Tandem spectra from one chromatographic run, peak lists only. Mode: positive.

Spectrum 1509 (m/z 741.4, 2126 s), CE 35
<mz_values>339.3 369.3 403.2 436.3 453.3 454.2 463.1 471.2 480.4 497.3 514.3 531.3 550.1 567.4 568.3 584.3 585.4 626.4 627.3 646.7 647.5 654.9 663.5 664.4 679.5 681.5 690.4 694.8 697.0 705.0 706.5 707.4 720.8 722.5 723.4 724.5</mz_values>
<intensity_values>35 28 29 38 55 31 27 49 29 47 43 42 39 104 28 53 52 28 58 37 46 34 28 100 27 184 45 39 27 83 99 170 43 89 403 1000</intensity_values>

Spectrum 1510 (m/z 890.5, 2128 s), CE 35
<mz_values>390.2 447.2 570.4 615.4 633.4 655.4 671.3 672.5 689.9 690.6 699.4 753.9 759.3 760.4 768.1 776.1 777.5 778.5 811.4 827.6 828.5 829.5 837.6 843.6 844.6 845.6 846.6 853.1 854.3 855.5 869.7 870.9 871.9 872.6 873.5 875.4</mz_values>
<intensity_values>49 199 41 47 182 43 70 66 51 383 72 45 94 64 42 142 319 91 57 49 84 71 51 86 71 55 103 45 284 263 43 42 543 1000 681 47</intensity_values>

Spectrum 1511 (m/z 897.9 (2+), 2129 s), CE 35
<mz_values>447.4 448.5 633.3 690.4 691.4 759.3 774.2 775.4 776.9 777.5 778.5 784.7 862.2 869.4 871.3 872.5 873.6 879.4 880.0 880.6 884.1 887.4 890.5 982.5 1000.4 1001.5 1003.6 1018.4 1087.4 1105.5 1144.5 1330.6 1331.5 1348.2 1349.6 1567.7</mz_values>
<intensity_values>240 44 116 328 88 65 82 67 65 1000 254 73 51 43 83 60 74 93 245 246 51 54 46 49 377 91 98 214 104 77 48 91 57 44 56 57</intensity_values>

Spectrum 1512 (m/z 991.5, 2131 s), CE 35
<mz_values>480.3 551.2 664.2 666.4 692.4 746.5 747.4 760.5 761.4 763.6 764.4 777.5 779.5 805.5 843.4 858.4 860.5 861.5 862.4 863.0 874.3 876.7 877.8 878.5 892.5 905.6 944.8 946.5 955.4 956.6 960.4 963.5 970.5 972.8 973.6 974.6</mz_values>
<intensity_values>58 118 82 62 87 51 53 64 95 111 62 164 93 103 60 66 369 99 51 64 56 184 183 774 216 71 56 214 72 211 67 687 50 267 998 1000</intensity_values>

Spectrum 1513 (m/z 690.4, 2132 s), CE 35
<mz_values>276.2 343.2 390.3 430.6 447.3 498.3 499.3 516.2 554.0 575.8 591.4 594.0 596.0 597.1 615.4 618.0 628.4 629.5 630.6 633.4 637.4 643.6 644.3 645.3 646.3 647.2 653.5 654.3 655.3 662.7 670.0 671.0 671.6 672.4 673.4 680.7</mz_values>
<intensity_values>88 39 58 48 218 42 48 49 53 91 41 46 76 59 52 46 134 79 54 60 42 40 94 51 147 44 91 155 479 50 109 61 490 1000 592 63</intensity_values>

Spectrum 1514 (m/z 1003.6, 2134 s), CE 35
<mz_values>331.1 444.3 447.3 615.6 633.4 690.4 728.4 759.4 760.5 777.4 802.4 811.5 812.5 866.9 868.8 880.7 889.1 890.5 924.4 931.6 935.1 941.4 942.7 950.7 955.7 956.9 959.0 966.6 967.6 968.6 973.7 981.1 984.3 985.4 986.6 990.0</mz_values>
<intensity_values>31 31 155 39 103 150 31 89 44 559 36 52 34 45 37 49 79 61 45 34 34 41 39 36 30 52 87 80 95 133 61 32 72 1000 433 31</intensity_values>

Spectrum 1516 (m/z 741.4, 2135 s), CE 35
<mz_values>339.3 369.3 386.3 403.3 435.3 453.3 454.3 463.3 471.3 480.3 497.4 514.3 531.4 550.3 567.3 584.5 585.4 627.2 638.4 645.5 647.1 654.5 664.5 681.4 689.2 690.2 694.7 696.7 704.4 705.1 705.8 706.7 707.5 721.2 723.3 724.5</mz_values>
<intensity_values>31 43 36 28 43 49 36 28 47 30 45 53 38 47 89 45 53 58 29 32 50 26 84 154 27 49 34 26 34 40 32 125 138 36 587 1000</intensity_values>

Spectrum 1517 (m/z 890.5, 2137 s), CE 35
<mz_values>447.4 633.5 653.2 655.3 671.5 673.5 680.4 689.9 690.5 699.5 755.3 759.6 767.6 776.0 777.4 778.4 796.0 811.4 825.5 828.5 829.5 836.5 843.7 845.7 846.5 853.7 854.7 855.6 859.4 860.3 867.4 870.1 871.5 872.4 873.5 879.6</mz_values>
<intensity_values>131 179 35 42 36 35 40 43 304 51 46 40 69 82 285 41 43 50 42 87 68 56 41 37 74 81 159 182 46 38 47 67 236 1000 488 39</intensity_values>

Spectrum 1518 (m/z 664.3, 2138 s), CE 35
<mz_values>252.1 257.2 289.2 347.2 352.9 365.2 375.1 387.0 403.3 404.1 418.2 446.0 472.2 489.4 499.2 500.2 516.4 517.3 518.3 527.4 534.3 535.3 550.0 551.2 569.8 570.9 578.9 618.1 619.4 620.7 628.2 629.3 636.4 643.9 646.1 647.4</mz_values>
<intensity_values>54 51 43 59 41 61 100 45 122 103 49 109 72 47 49 97 53 125 41 46 47 52 67 247 53 61 45 74 164 69 186 168 336 75 993 1000</intensity_values>

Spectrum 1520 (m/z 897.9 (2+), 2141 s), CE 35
<mz_values>447.3 633.4 690.5 691.6 759.5 774.3 776.1 777.4 778.4 783.8 784.7 805.0 851.8 860.0 862.2 866.4 869.2 870.3 871.4 872.4 873.6 879.8 880.7 887.5 890.6 1000.4 1001.5 1003.7 1018.4 1019.5 1087.6 1088.6 1105.3 1330.4 1348.5 1349.6</mz_values>
<intensity_values>242 181 353 103 74 58 65 1000 267 68 63 58 59 48 77 56 55 51 74 63 52 330 296 55 51 372 104 98 188 58 97 48 62 181 91 53</intensity_values>

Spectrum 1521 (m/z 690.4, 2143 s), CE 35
<mz_values>276.2 390.2 447.2 516.0 534.3 555.1 560.1 567.9 576.0 577.4 595.9 597.0 604.6 615.3 626.8 628.2 629.3 630.8 631.9 633.4 637.3 643.8 644.6 645.4 646.3 647.4 652.0 653.4 654.2 655.5 661.2 662.2 669.9 671.4 672.3 673.3</mz_values>
<intensity_values>78 71 254 42 42 39 48 86 103 55 75 74 41 35 75 132 43 49 56 58 83 57 53 49 252 49 54 63 208 395 42 41 91 439 1000 542</intensity_values>

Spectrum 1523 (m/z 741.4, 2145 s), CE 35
<mz_values>339.3 386.3 403.2 436.3 453.3 471.4 480.4 497.2 514.5 531.4 550.4 567.2 568.3 584.5 585.5 604.8 619.1 627.0 644.7 646.9 647.6 662.4 663.5 664.4 679.6 681.4 690.5 695.0 697.1 704.9 706.5 707.6 721.0 722.4 723.3 724.4</mz_values>
<intensity_values>27 47 32 29 61 45 25 43 29 29 49 82 39 53 33 43 33 52 31 70 32 26 34 75 26 168 44 43 53 64 99 127 51 61 420 1000</intensity_values>

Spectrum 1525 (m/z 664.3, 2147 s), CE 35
<mz_values>257.2 289.4 347.1 365.3 375.2 403.4 404.2 418.2 437.3 446.2 454.5 472.2 489.5 500.3 516.2 517.3 518.3 534.1 535.5 543.1 550.0 551.3 569.8 570.9 590.9 617.9 619.6 620.5 628.0 629.3 635.6 636.4 643.9 645.4 646.3 647.3</mz_values>
<intensity_values>59 42 54 57 79 144 101 47 48 104 42 53 43 84 49 132 44 43 48 65 75 191 79 54 58 75 189 50 204 197 48 349 87 217 1000 979</intensity_values>

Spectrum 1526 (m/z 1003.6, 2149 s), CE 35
<mz_values>447.4 586.4 633.2 690.4 711.3 759.4 760.4 777.5 802.6 803.5 853.1 866.7 867.6 880.7 888.6 889.2 890.6 902.6 912.1 916.8 941.5 942.5 943.5 945.7 956.6 959.1 959.9 964.8 966.7 967.7 968.6 973.3 983.1 984.6 985.6 986.6</mz_values>
<intensity_values>138 34 94 156 39 44 98 492 48 55 43 49 40 61 94 57 118 36 45 32 64 47 33 36 43 69 45 69 87 136 103 81 71 313 1000 271</intensity_values>

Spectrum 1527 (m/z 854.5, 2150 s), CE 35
<mz_values>452.4 471.4 680.7 697.7 704.7 717.4 723.0 731.4 732.1 732.9 740.0 741.1 758.3 760.0 761.0 776.5 777.5 785.7 790.8 791.9 793.8 794.7 807.8 809.0 810.0 817.5 818.5 819.5 820.6 824.2 833.8 835.3 836.1 836.7 837.6 839.1</mz_values>
<intensity_values>78 97 154 80 75 133 71 80 131 87 223 138 75 191 131 71 184 95 94 79 188 191 80 85 140 120 220 171 132 88 188 299 700 1000 827 71</intensity_values>

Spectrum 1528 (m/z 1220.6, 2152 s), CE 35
<mz_values>403.4 625.3 669.3 687.4 782.5 800.4 951.5 968.5 969.6 985.4 986.5 1003.5 1012.3 1039.8 1056.2 1074.4 1083.9 1088.0 1091.6 1098.4 1106.2 1146.9 1164.7 1167.4 1169.6 1176.8 1181.5 1183.8 1184.6 1185.8 1193.2 1199.7 1201.8 1202.6 1203.5 1204.3</mz_values>
<intensity_values>37 45 46 71 38 30 40 61 39 132 50 49 37 38 34 55 54 61 62 30 49 33 63 32 41 54 43 41 100 109 41 40 240 1000 157 30</intensity_values>

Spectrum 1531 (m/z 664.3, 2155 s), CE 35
<mz_values>252.2 257.2 353.0 365.2 375.1 401.1 403.2 404.1 418.2 446.2 472.3 476.3 489.3 500.3 517.3 518.3 534.3 535.3 550.1 551.2 570.0 571.0 579.1 617.8 618.8 619.6 620.7 626.0 627.7 628.4 629.4 636.3 643.9 645.1 646.2 647.3</mz_values>
<intensity_values>47 48 52 64 64 40 98 94 42 69 67 42 47 83 101 54 66 40 67 200 69 68 45 62 62 117 100 42 108 136 138 332 79 76 1000 826</intensity_values>

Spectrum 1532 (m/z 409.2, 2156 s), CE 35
<mz_values>178.1 205.5 206.1 221.0 235.0 239.0 262.4 263.2 266.1 280.5 281.2 294.3 295.1 296.2 315.0 321.1 324.2 336.1 337.7 347.2 353.2 355.1 363.1 364.0 365.1 366.0 367.0 368.0 370.9 373.1 380.4 381.3 388.9 390.5 391.1 392.2</mz_values>
<intensity_values>746 89 225 97 74 70 55 316 117 36 37 30 46 60 73 39 27 34 30 31 42 76 60 59 259 55 37 78 46 92 41 70 88 378 1000 800</intensity_values>

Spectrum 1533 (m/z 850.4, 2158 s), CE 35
<mz_values>491.3 551.5 605.4 646.8 647.6 664.4 714.0 718.3 728.0 735.9 736.9 756.0 757.0 761.4 762.3 765.2 777.6 778.8 779.5 786.5 787.9 790.7 803.8 804.7 805.7 807.2 813.8 814.4 815.3 817.6 828.1 829.2 830.0 831.6 832.3 833.4</mz_values>
<intensity_values>115 165 318 77 118 641 98 602 164 203 105 130 69 98 147 153 94 78 957 71 77 91 149 84 171 74 352 114 143 80 74 100 173 881 838 1000</intensity_values>

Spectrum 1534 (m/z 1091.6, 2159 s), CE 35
<mz_values>562.1 791.6 814.8 857.2 874.6 910.4 911.6 928.4 945.4 976.7 996.7 1000.9 1008.6 1030.8 1038.5 1039.2 1044.6 1046.4 1047.5 1048.6 1050.4 1054.2 1055.3 1059.7 1060.4 1064.1 1067.3 1068.6 1069.5 1070.4 1071.4 1072.9 1073.8 1074.6 1075.6 1077.0</mz_values>
<intensity_values>107 109 143 396 170 101 219 278 150 219 103 97 103 131 142 115 167 161 303 114 110 190 100 302 123 116 126 227 283 165 176 1000 437 600 119 187</intensity_values>

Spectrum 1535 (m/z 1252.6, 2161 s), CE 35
<mz_values>604.3 671.4 685.2 732.4 798.1 896.6 936.4 953.5 992.8 1003.3 1116.1 1123.7 1124.6 1129.8 1179.3 1186.2 1189.4 1190.7 1192.8 1195.0 1198.2 1202.3 1203.4 1205.6 1210.3 1212.0 1215.3 1216.5 1217.8 1219.1 1222.8 1225.2 1233.9 1234.7 1235.7 1237.8</mz_values>
<intensity_values>56 70 91 101 67 56 70 120 87 68 58 70 196 70 62 70 81 97 75 66 125 155 60 75 111 64 56 113 181 71 62 75 466 1000 209 64</intensity_values>

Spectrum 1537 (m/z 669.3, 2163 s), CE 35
<mz_values>315.3 326.4 327.2 343.2 351.1 394.3 441.3 457.4 458.4 466.2 478.1 483.3 533.2 538.4 553.4 554.5 567.4 571.4 572.5 581.5 597.4 598.5 607.3 609.3 610.3 624.4 625.5 627.4 634.4 635.3 639.3 641.4 649.0 650.7 651.4 652.3</mz_values>
<intensity_values>33 81 117 295 26 37 25 44 51 199 39 32 28 34 50 168 37 204 26 32 1000 29 46 45 31 81 47 41 50 61 109 128 36 144 195 368</intensity_values>

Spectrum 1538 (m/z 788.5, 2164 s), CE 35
<mz_values>284.0 341.1 371.3 382.3 383.2 400.2 437.2 454.3 490.4 494.2 496.2 508.3 511.2 514.3 525.5 526.3 529.2 557.3 582.3 597.3 600.4 601.3 606.4 607.4 618.5 624.2 642.3 673.9 741.6 742.7 752.2 753.6 767.8 770.0 770.7 771.7</mz_values>
<intensity_values>150 129 179 177 217 154 119 165 406 126 199 130 797 147 124 286 440 218 132 157 265 227 193 135 273 929 268 183 281 114 304 167 198 1000 824 133</intensity_values>

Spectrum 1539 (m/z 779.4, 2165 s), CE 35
<mz_values>252.0 276.3 347.3 409.3 437.2 438.2 480.3 516.3 533.3 534.2 551.3 552.3 591.3 631.4 634.5 636.5 643.0 646.4 647.4 648.5 649.4 664.4 666.3 684.9 707.4 716.3 732.8 733.6 734.5 742.7 743.6 744.4 751.4 759.0 761.2 762.4</mz_values>
<intensity_values>47 30 37 33 93 31 212 30 55 126 260 33 68 30 53 47 35 71 100 46 58 376 377 38 47 39 53 35 155 87 81 130 293 37 1000 781</intensity_values>

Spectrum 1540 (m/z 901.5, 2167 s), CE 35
<mz_values>325.9 397.0 455.3 490.3 496.2 510.4 526.1 568.3 600.5 606.5 609.5 618.5 621.2 624.3 638.4 639.4 642.2 692.5 717.6 737.4 738.4 755.4 764.8 778.8 786.9 788.3 801.5 807.8 855.4 857.8 862.7 864.8 882.1 882.9 883.6 884.5</mz_values>
<intensity_values>158 205 129 363 299 150 137 122 290 120 175 239 123 564 190 194 365 151 361 586 167 213 167 175 211 133 229 129 139 126 129 239 157 857 1000 187</intensity_values>

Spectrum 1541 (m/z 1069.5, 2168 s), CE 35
<mz_values>669.4 727.3 798.5 862.3 933.8 940.7 953.9 954.5 970.5 980.5 981.6 997.5 998.5 1005.6 1006.5 1007.5 1008.6 1020.2 1022.1 1023.4 1024.9 1025.6 1030.0 1032.6 1034.5 1037.3 1038.1 1039.0 1039.8 1041.6 1046.5 1047.4 1049.7 1050.8 1051.6 1052.6</mz_values>
<intensity_values>254 20 56 22 26 23 24 51 22 89 23 162 130 16 16 19 25 19 18 58 145 567 34 21 26 26 49 53 24 1000 36 72 26 167 633 107</intensity_values>

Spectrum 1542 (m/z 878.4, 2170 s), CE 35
<mz_values>347.3 480.2 551.3 579.4 646.4 650.4 651.4 664.3 666.4 692.5 741.0 744.4 745.5 746.4 747.4 748.4 749.5 755.6 761.5 762.5 763.7 765.3 779.4 784.3 793.6 831.9 832.6 833.5 834.5 841.7 842.6 843.5 850.4 859.7 860.4 861.4</mz_values>
<intensity_values>35 61 130 81 35 89 45 131 62 72 49 34 35 63 93 51 53 42 155 50 159 614 122 39 35 38 59 159 63 86 64 147 572 259 854 1000</intensity_values>

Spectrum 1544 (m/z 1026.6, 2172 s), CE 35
<mz_values>373.4 394.3 439.1 457.1 462.2 502.4 505.2 507.1 552.3 575.2 586.3 609.3 615.4 618.2 620.2 636.3 654.4 699.5 704.3 715.3 716.5 721.4 722.4 731.4 733.3 739.5 749.3 767.4 835.3 862.5 880.6 982.5 991.7 997.6 1007.7 1008.6</mz_values>
<intensity_values>78 157 176 78 82 131 84 212 132 106 320 82 71 211 152 469 165 185 114 114 151 103 238 148 79 136 1000 307 80 403 120 72 78 73 257 549</intensity_values>

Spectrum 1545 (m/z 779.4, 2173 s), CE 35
<mz_values>252.2 276.2 437.2 480.1 534.3 551.3 552.4 591.2 609.4 619.3 631.4 634.6 636.3 642.8 646.4 647.4 648.4 650.5 656.9 664.4 665.7 666.4 690.4 707.3 716.5 733.4 734.4 735.5 742.5 743.3 744.3 750.8 751.5 760.5 761.4 762.4</mz_values>
<intensity_values>53 68 150 279 141 373 68 56 51 57 70 52 82 76 111 157 108 50 55 464 131 418 52 82 67 63 246 51 71 104 232 81 308 436 960 1000</intensity_values>

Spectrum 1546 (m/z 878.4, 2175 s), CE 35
<mz_values>480.3 536.3 551.5 579.3 648.4 650.4 651.4 664.3 666.3 692.5 719.4 731.5 741.6 747.1 748.5 749.5 756.2 761.3 762.3 763.7 764.8 765.4 774.4 779.5 815.6 831.7 832.6 833.5 834.4 841.4 842.3 843.5 850.4 859.4 860.4 861.4</mz_values>
<intensity_values>59 37 111 67 44 56 45 103 63 78 34 32 70 60 41 59 34 164 64 162 71 429 37 109 32 48 102 150 38 33 132 198 569 182 1000 949</intensity_values>

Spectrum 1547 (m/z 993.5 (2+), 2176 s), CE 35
<mz_values>703.1 711.9 712.5 720.3 724.5 741.5 742.5 778.6 787.3 788.0 833.3 854.5 855.6 872.8 879.7 880.5 944.1 953.5 975.3 976.2 1015.3 1016.4 1024.7 1033.3 1095.8 1113.7 1114.4 1115.3 1132.3 1133.3 1210.9 1227.3 1228.5 1245.5 1246.5 1573.7</mz_values>
<intensity_values>33 209 111 47 42 1000 234 53 272 118 36 450 111 90 35 46 96 67 127 211 126 29 61 51 72 41 194 86 140 52 36 138 40 71 49 68</intensity_values>

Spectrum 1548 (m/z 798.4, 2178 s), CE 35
<mz_values>343.2 456.3 466.3 552.3 553.1 554.3 570.3 571.4 597.5 651.5 652.3 665.5 669.4 683.2 684.0 685.1 703.9 704.9 726.5 738.6 751.9 752.8 753.7 754.5 760.1 761.7 762.5 763.2 764.4 769.9 770.5 777.6 779.2 779.8 780.5 781.4</mz_values>
<intensity_values>48 19 15 15 22 15 42 22 17 39 16 13 1000 25 26 14 21 18 29 18 25 28 33 23 17 53 16 23 19 34 244 13 26 125 190 106</intensity_values>

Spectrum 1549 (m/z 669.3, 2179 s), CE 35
<mz_values>326.4 327.2 343.2 466.2 512.9 530.1 533.0 547.0 553.3 554.4 555.2 567.0 571.4 574.9 575.9 579.3 582.2 597.4 606.3 607.2 609.6 610.4 623.4 624.5 625.6 627.3 630.8 633.0 634.2 635.2 639.4 641.4 648.9 650.2 651.1 652.4</mz_values>
<intensity_values>63 184 395 234 48 55 76 51 81 160 63 68 147 162 54 57 60 1000 74 46 56 50 51 90 124 82 49 203 80 68 114 126 69 126 829 376</intensity_values>

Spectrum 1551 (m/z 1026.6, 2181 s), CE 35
<mz_values>373.3 394.2 439.2 462.2 502.3 505.3 507.3 523.1 552.3 575.2 586.1 591.2 615.5 618.2 620.2 636.2 654.2 688.4 699.2 704.4 715.4 716.5 721.3 722.3 739.2 749.3 767.4 862.5 880.5 982.7 990.5 991.5 997.6 998.5 1007.5 1008.6</mz_values>
<intensity_values>79 189 159 111 152 79 156 83 177 135 288 108 93 195 174 554 205 103 275 82 105 105 126 269 123 955 360 447 144 92 98 100 97 100 220 1000</intensity_values>

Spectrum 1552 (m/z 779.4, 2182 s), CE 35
<mz_values>252.0 276.2 347.2 437.2 448.3 480.2 506.3 533.5 534.3 551.2 552.3 591.3 619.4 630.8 634.4 636.3 646.4 647.4 648.4 649.3 664.4 665.4 666.4 707.4 716.5 732.8 733.5 734.4 735.4 742.3 743.3 744.3 751.4 758.8 761.2 762.4</mz_values>
<intensity_values>45 33 53 112 45 210 36 54 118 231 43 53 38 31 51 42 56 117 79 47 359 59 302 51 45 49 43 136 32 34 118 125 260 32 1000 631</intensity_values>

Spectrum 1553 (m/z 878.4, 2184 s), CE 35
<mz_values>480.4 551.4 579.4 646.4 647.6 648.3 650.4 651.4 664.4 666.3 692.4 733.4 741.4 744.5 747.5 748.4 749.4 761.3 762.3 763.6 765.3 779.3 783.9 792.0 793.0 819.5 832.4 833.5 834.5 842.3 843.4 850.5 857.7 859.5 860.5 861.6</mz_values>
<intensity_values>34 101 47 52 42 39 70 46 89 41 96 38 82 39 58 57 53 163 52 107 496 114 37 40 42 39 61 192 74 97 138 527 48 273 887 1000</intensity_values>

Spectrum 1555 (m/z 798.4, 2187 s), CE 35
<mz_values>343.2 456.2 472.1 551.9 569.2 570.3 571.5 597.5 651.5 652.4 662.0 669.3 676.0 682.4 683.7 684.4 704.0 705.0 710.1 711.7 726.3 735.2 751.9 752.8 753.5 754.6 761.3 762.0 763.1 770.3 771.6 778.4 779.3 780.0 780.6 781.4</mz_values>
<intensity_values>55 44 15 17 17 41 25 38 25 16 29 1000 15 16 42 17 21 18 20 15 31 22 23 14 56 23 19 32 40 306 17 32 52 180 91 161</intensity_values>

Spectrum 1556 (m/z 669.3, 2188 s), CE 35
<mz_values>326.3 327.2 343.2 458.3 466.2 530.2 533.1 546.9 547.8 553.5 554.4 555.2 567.4 571.3 575.0 576.0 581.5 597.4 607.5 609.4 610.4 623.1 624.4 625.3 627.3 631.0 632.9 634.0 638.8 639.6 641.4 649.0 650.3 651.2 652.3 659.5</mz_values>
<intensity_values>66 91 298 50 223 49 84 80 43 68 135 102 54 165 82 56 45 1000 46 65 55 44 126 118 92 44 186 117 38 84 130 99 164 702 430 65</intensity_values>

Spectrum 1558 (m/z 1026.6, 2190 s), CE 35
<mz_values>394.1 438.9 457.2 502.3 507.2 525.3 575.2 586.1 592.3 602.3 615.4 618.3 619.8 626.3 636.2 654.3 699.3 704.5 716.5 721.6 722.5 731.3 749.3 767.4 862.5 880.5 903.7 931.8 954.6 980.4 991.5 997.6 998.6 1007.6 1008.5 1009.6</mz_values>
<intensity_values>108 142 76 138 117 82 82 265 107 132 94 156 86 78 571 256 235 107 168 146 262 220 710 372 416 240 81 101 76 127 90 146 80 344 1000 154</intensity_values>

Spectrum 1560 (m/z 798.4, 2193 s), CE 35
<mz_values>343.2 456.3 472.4 553.2 571.5 597.5 612.2 651.3 652.4 662.0 669.4 675.9 682.3 683.4 684.0 704.0 711.1 726.4 734.5 737.4 738.5 739.3 743.5 752.1 753.3 754.1 762.0 763.6 768.4 770.4 777.7 778.4 779.3 780.2 781.3 782.9</mz_values>
<intensity_values>35 25 22 17 25 37 16 27 26 29 1000 20 19 22 37 33 17 33 21 21 21 17 18 26 48 44 64 23 19 276 24 19 34 367 144 22</intensity_values>

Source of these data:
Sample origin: Homo sapiens
Instrument: Thermo LTQ XL
Treatment: exercise on treadmill
Fraction: gel slice 5
Material: sweat
Method: gel loaded with 175ug_Peptide
Sample: chromatography: Reversed phase; Easy-Spray PepMap 50µm x 150µm, 100Å, 2µm
Data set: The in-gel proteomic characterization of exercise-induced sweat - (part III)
